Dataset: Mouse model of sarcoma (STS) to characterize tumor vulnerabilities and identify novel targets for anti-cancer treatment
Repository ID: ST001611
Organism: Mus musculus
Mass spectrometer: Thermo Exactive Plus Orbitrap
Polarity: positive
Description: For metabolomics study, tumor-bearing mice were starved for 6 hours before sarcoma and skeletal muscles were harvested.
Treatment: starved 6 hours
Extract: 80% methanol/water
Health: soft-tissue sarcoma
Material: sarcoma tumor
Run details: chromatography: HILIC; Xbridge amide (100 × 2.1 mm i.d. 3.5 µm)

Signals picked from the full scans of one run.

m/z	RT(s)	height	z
163.110	470	1.3e6	-
123.055	470	8.8e5	-
102.091	470	6.4e5	-
127.039	471	1.3e7	1
225.016	471	1.0e7	1
261.037	471	8.0e6	1
207.005	471	5.9e6	1
521.067	471	5.2e6	1
278.064	471	2.1e6	1
350.085	471	1.8e6	1
162.120	471	1.6e6	-
489.115	471	1.4e6	1
99.044	471	7.7e5	-
503.057	471	7.1e5	1
85.028	471	6.6e5	-
609.085	471	6.0e5	-
162.122	471	5.8e5	-
336.069	472	1.4e7	1
120.066	472	1.2e7	1
76.039	472	8.2e6	1
380.095	472	4.6e6	1
74.060	472	2.3e6	1
102.055	472	2.3e6	1
283.019	472	1.7e6	-
129.066	472	7.5e5	-
447.068	472	6.3e5	-
105.110	473	1.0e7	1
322.071	473	4.3e6	1
613.159	473	2.1e6	1
339.097	473	1.6e6	1
307.084	473	9.0e5	2
191.066	473	5.6e5	-
229.155	474	6.2e7	1
126.022	474	9.2e5	-
104.111	475	1.4e6	-
104.102	477	5.9e5	-
258.110	478	2.7e8	1
147.077	478	1.4e8	1
130.050	478	1.1e8	1
84.044	478	2.2e7	1
